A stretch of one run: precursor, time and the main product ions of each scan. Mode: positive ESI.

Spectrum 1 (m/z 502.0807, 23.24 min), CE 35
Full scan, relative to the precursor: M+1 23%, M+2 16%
**major (>25%)** 412.9955

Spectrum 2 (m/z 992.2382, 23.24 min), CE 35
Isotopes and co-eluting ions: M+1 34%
**major (>25%)** 286.8645 462.9891 464.0474 828.9354 837.7863
**minor (<25%)** 303.0665 363.3141 366.6885 601.0580 602.3859 611.3735 666.5974 675.1298 797.2694 829.8800 894.9585 909.3632 921.7201 924.4541 959.2864 972.9989 974.2932

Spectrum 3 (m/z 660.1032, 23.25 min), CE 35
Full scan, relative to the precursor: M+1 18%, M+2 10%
**major (>25%)** 531.0291
**minor (<25%)** 219.1882 348.0172 427.9888 584.9894

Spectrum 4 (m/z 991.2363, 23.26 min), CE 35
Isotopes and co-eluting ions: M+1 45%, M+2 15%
**major (>25%)** 463.0922 828.7485
**minor (<25%)** 287.0315 367.0237 545.3159 625.0251 653.2441 667.1436 827.7278 950.3300

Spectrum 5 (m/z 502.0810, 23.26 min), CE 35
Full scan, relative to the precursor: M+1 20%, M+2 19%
**major (>25%)** 412.9867

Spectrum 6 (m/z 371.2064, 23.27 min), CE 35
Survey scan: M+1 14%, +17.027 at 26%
**major (>25%)** 209.1364 353.0644 355.0830
**minor (<25%)** 243.1579 251.0187 291.0901 324.9790 326.4008 338.9594

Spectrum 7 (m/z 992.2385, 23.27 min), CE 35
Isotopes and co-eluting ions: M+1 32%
**major (>25%)** 287.0343 463.1443 828.5509
**minor (<25%)** 339.2161 367.2726 496.9601 570.3586 653.2117 667.6317 719.4417 774.3182 797.4067 811.0177 829.5328 847.9762 909.1102 959.3013 969.6475 973.5095

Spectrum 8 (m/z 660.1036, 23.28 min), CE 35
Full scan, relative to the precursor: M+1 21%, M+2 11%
**major (>25%)** 530.9700
**minor (<25%)** 219.0895 348.2400 427.9078 585.1232

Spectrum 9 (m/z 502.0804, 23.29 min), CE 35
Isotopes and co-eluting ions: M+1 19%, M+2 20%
**major (>25%)** 412.9928

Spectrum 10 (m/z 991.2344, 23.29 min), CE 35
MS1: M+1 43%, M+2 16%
**major (>25%)** 286.9811 463.1204 828.8507 941.5146
**minor (<25%)** 303.1536 315.1727 431.1342 607.1359 632.2693 667.2965 693.5640 763.0536 827.6250 830.0101 843.5073 860.8187 880.7532 899.6992 927.5671 947.0829 955.1250 959.4252

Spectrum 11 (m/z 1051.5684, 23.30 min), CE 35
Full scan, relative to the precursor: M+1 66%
**major (>25%)** 483.1957 508.9295 525.4249 573.1404 635.0791 637.6720 642.6227 725.3256 742.2676 904.5110 919.5496 977.9685 1023.7532 1034.4854
**minor (<25%)** 399.4211 778.6931 890.3853 893.6876 895.7294 949.1919 991.5930

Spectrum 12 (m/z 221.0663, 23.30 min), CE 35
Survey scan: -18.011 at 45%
**major (>25%)** 175.1161 177.0664 192.9592
**minor (<25%)** 131.0643 146.9336 148.9765 164.9941 179.0095 180.0463 194.9659 200.0745 203.0027 205.0522 206.1335 207.0050

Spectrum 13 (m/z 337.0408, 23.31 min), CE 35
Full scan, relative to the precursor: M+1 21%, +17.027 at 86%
**major (>25%)** 122.9969 253.0437 319.0090
**minor (<25%)** 104.9581 116.9908 144.0439 153.0518 168.9922 213.1193 215.0665 260.9499 272.9570 283.0872 300.9660 320.9800

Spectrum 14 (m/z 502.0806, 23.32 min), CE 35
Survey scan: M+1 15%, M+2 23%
**major (>25%)** 413.0390

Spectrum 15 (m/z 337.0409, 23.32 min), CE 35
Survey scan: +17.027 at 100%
**major (>25%)** 123.0550 253.0598 318.9954
**minor (<25%)** 105.0876 144.1004 153.1046 169.1120 213.0377 214.9962 231.0545 261.0206 272.9821 282.9757 301.0103 320.9131

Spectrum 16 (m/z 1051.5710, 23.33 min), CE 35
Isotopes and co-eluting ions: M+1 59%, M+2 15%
**major (>25%)** 435.4367 563.1026 691.4924 706.0107 748.3510 759.3998 768.7475 829.2056 885.2943 981.5957 1001.8477
**minor (<25%)** 427.0572 487.2554 606.2609

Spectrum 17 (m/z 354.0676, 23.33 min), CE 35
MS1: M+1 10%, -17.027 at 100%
**major (>25%)** 338.0139
**minor (<25%)** 278.9647 322.9755 336.0091 337.0358 338.9989

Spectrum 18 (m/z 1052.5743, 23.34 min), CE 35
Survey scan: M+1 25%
**major (>25%)** 520.2940 848.6426 854.4429 938.5525 960.4138 1008.9563
**minor (<25%)** 443.8293 525.0002 580.4924 837.4894 890.1681

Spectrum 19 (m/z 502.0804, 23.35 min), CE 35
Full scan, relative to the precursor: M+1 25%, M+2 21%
**major (>25%)** 412.9857

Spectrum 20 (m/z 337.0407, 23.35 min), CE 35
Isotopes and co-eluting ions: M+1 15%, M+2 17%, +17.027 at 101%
**major (>25%)** 122.9625 253.1081 318.9772
**minor (<25%)** 105.0049 143.9641 153.0743 169.1649 212.9551 215.0250 231.0507 260.9170 273.0689 283.0548 300.9576 321.0304

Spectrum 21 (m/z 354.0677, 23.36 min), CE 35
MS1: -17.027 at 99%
**major (>25%)** 336.7908 337.9802
**minor (<25%)** 231.0234 278.9594 293.9772 318.8740 335.1870 339.0508

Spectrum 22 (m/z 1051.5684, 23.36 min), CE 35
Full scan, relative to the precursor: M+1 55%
**major (>25%)** 481.9416 722.4354 779.5121 795.5586 804.5500 885.2083 993.4092 1019.4163 1023.6915 1031.0571
**minor (<25%)** 491.2947 706.1073 723.6512 737.4601 888.9639

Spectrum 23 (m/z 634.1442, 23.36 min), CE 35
**major (>25%)** 348.0619
**minor (<25%)** 219.1815 503.9590 504.8903 575.8220

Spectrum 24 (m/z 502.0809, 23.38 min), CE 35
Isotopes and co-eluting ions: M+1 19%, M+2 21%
**major (>25%)** 412.9953

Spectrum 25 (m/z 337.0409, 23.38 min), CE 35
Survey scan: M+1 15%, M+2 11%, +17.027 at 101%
**major (>25%)** 122.9599 253.1136 318.9276
**minor (<25%)** 104.9633 144.0621 153.0323 213.1089 214.9585 231.0529 261.0312 273.0784 300.9711 320.9745

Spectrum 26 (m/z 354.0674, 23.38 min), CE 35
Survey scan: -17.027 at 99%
**major (>25%)** 336.9048 338.0196
**minor (<25%)** 278.9450 294.0537 309.0190 318.7628 335.8924 339.0316

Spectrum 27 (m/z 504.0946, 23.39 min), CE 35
**major (>25%)** 413.0370 415.0383
**minor (<25%)** 414.1635

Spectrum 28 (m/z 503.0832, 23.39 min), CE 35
**major (>25%)** 413.0056 413.9539

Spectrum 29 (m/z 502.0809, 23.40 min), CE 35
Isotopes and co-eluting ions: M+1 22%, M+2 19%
**major (>25%)** 413.0712

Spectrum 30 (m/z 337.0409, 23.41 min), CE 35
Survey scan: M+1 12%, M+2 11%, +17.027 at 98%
**major (>25%)** 123.0231 253.0880 318.9915
**minor (<25%)** 105.0970 144.1166 153.1178 213.0267 215.0182 261.0521 273.0231 301.0882 320.9789

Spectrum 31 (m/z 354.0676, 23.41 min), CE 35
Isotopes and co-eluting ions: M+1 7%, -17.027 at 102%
**major (>25%)** 336.8476 337.9751
**minor (<25%)** 279.0299 293.9016 318.8512 323.0426 335.3884 338.9806

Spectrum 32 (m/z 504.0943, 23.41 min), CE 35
**major (>25%)** 413.0193 415.0473
**minor (<25%)** 414.0797

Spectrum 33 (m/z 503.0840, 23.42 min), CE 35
**major (>25%)** 413.2019 414.0005

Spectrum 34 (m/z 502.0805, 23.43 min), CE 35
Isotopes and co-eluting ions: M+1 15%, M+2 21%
**major (>25%)** 413.0003

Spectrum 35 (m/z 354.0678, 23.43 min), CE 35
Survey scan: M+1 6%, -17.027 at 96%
**major (>25%)** 338.0134 339.0441
**minor (<25%)** 278.9307 293.7840 323.0065 335.3511 336.2671 337.1070

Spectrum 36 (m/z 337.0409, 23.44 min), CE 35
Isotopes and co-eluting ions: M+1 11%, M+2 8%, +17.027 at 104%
**major (>25%)** 123.0079 253.0760 318.9648
**minor (<25%)** 104.9880 144.1187 212.8885 215.0551 261.0868 273.0786 301.0786 320.9169

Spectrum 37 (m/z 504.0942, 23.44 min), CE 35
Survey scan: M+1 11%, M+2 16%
**major (>25%)** 413.0031 415.0637
**minor (<25%)** 414.1813

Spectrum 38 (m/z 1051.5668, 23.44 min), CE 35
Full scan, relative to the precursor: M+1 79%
**major (>25%)** 373.7790 391.1248 399.2933 597.0175 754.7878 755.5623 904.9316 946.7125 987.5969 1012.5413
**minor (<25%)** 589.6042 874.6984 902.2039 931.3547 934.9288

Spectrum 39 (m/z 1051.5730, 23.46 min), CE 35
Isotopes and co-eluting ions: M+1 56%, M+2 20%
**major (>25%)** 654.0505 785.1936 853.5411 900.6652 904.8557 915.5597 963.7493 1026.1304
**minor (<25%)** 545.3943 585.5297 741.2915 782.8351 889.7235 1033.5667

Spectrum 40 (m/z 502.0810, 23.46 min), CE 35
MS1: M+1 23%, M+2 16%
**major (>25%)** 412.9738

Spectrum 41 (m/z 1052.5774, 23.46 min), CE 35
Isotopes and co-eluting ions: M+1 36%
**major (>25%)** 429.0150 651.3483 719.1208 734.0140 737.5494 819.8469 864.6296 900.3604 905.6904 924.3243 963.7134 980.3958 987.7416 992.2529 1012.7000 1020.3644
**minor (<25%)** 832.6613

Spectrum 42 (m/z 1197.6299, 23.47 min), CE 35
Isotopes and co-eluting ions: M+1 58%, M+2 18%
**major (>25%)** 811.8510 1093.1328 1105.5264 1106.6914 1109.6687 1179.1511
**minor (<25%)** 562.2799 700.4833 708.3427 1022.2931 1168.1135

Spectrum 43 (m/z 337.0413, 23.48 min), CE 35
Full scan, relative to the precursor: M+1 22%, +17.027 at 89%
**major (>25%)** 122.9582 253.1101 319.0471 320.9372
**minor (<25%)** 105.0768 144.0791 213.1048 214.9404 260.9659 273.1547 301.0330 321.9604

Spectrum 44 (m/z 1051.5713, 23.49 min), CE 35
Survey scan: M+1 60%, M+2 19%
**major (>25%)** 543.2831 597.5002 613.4518 714.4009 755.2173 803.1543 996.4250 998.1122 1034.3644
**minor (<25%)** 545.3365 551.2515 907.6921

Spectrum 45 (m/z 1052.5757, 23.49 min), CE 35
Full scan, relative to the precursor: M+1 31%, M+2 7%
**major (>25%)** 679.8580 703.6450 810.8420 905.2340 906.2957 936.9354 942.7288 1008.8945 1034.2272 1035.5620
**minor (<25%)** 553.6906 871.2238 880.0646 949.5509 1037.5764

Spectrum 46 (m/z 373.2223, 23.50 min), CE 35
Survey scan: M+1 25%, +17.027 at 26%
**major (>25%)** 211.1841 355.0332 357.1396
**minor (<25%)** 133.1280 135.1330 164.1782 175.1007 193.0130 327.1721 342.8415 358.1031 359.2961

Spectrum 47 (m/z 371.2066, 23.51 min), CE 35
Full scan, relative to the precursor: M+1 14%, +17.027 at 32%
**major (>25%)** 353.0304 355.1026
**minor (<25%)** 133.1176 191.2311 209.0542 287.3240 325.1344 339.1770

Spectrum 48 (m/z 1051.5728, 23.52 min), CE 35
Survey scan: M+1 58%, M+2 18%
**major (>25%)** 543.3765 692.8546 772.4921 834.8464 875.0642 890.3503 980.5488 1005.0487 1015.3672 1023.4828
**minor (<25%)** 363.2802 931.9114 1025.7029

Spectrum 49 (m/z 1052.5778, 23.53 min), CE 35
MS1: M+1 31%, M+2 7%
**major (>25%)** 625.4365 804.4443 854.8876 950.6854 1017.8136
**minor (<25%)** 349.2065 540.9414 555.8475 575.6222 750.5142 888.5581 913.7910 946.4297 1016.2606 1031.9471

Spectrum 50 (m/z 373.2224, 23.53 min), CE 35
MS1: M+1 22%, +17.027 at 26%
**major (>25%)** 211.1517
**minor (<25%)** 175.0742 193.1432 327.0929 355.0486 357.0363

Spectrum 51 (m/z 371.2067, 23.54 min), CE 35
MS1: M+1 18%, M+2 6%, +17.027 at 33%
**major (>25%)** 353.0109 355.0620
**minor (<25%)** 191.1700 208.9721 290.0766 325.0585 338.9949 343.4178

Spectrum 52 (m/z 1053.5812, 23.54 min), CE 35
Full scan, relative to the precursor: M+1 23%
**major (>25%)** 397.2206 415.0812 491.1550 572.2068 795.0529 830.3334 873.3121 889.5848 891.4329 914.1987 977.3492 997.2589
**minor (<25%)** 442.9716 535.0924 702.7546 831.2606 1034.7964

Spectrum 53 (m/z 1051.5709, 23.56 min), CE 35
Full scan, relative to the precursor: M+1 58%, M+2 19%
**major (>25%)** 297.9934 408.2680 417.3070 441.2570 519.9385 553.0336 579.2240 712.0701 962.4634
**minor (<25%)** 455.1785 948.1415 1033.0056

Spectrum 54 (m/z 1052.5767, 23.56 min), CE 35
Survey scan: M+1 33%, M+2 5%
**major (>25%)** 907.6429 952.8690 961.7316 964.2792 1013.0581
**minor (<25%)** 351.2853 540.9734 939.3368

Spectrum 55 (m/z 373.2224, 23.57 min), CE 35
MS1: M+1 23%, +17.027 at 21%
**major (>25%)** 211.2185 327.0103 355.1009 357.0368
**minor (<25%)** 165.1641 175.0909 193.1266 269.0893 298.2147 309.1596 313.2829 329.1288 330.7609 337.1886 341.1202 343.1447 356.2083 358.0908 364.1909

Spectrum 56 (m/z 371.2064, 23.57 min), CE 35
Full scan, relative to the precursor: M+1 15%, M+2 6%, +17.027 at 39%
**major (>25%)** 353.0236 355.1590
**minor (<25%)** 147.0824 209.0488 325.0700 335.2183 339.1491 354.0662

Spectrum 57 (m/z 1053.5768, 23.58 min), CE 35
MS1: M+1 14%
**major (>25%)** 875.1826 923.4043 1031.9283 1034.9272
**minor (<25%)** 591.3774 804.9558 837.8730 975.3800 1036.0941

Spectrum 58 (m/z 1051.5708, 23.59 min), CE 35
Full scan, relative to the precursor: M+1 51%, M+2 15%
**major (>25%)** 318.9718 503.0457 649.0272 857.3789 884.9769 888.9202 923.7152 978.4448 992.9973 1030.9935
**minor (<25%)** 395.9030 517.2219 568.0522 574.4039 710.5427 817.5392 844.6079 870.8733 989.2922 1003.5271 1033.3713

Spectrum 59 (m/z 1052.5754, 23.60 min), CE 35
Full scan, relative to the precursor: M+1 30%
**major (>25%)** 394.0353 457.7243 518.2191 572.4349 661.5476 678.6713 696.3350 718.7143 719.9335 752.8077 789.2069
**minor (<25%)** 920.5480

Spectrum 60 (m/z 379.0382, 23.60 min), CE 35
**major (>25%)** 310.0182 310.9919

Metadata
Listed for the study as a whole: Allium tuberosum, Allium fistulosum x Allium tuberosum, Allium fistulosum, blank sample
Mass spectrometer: LTQ-FT (Thermo Fisher Scientific)
This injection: cultivar: Nissatonegi; organism: Allium fistulosum; tissue: leaf
Dataset: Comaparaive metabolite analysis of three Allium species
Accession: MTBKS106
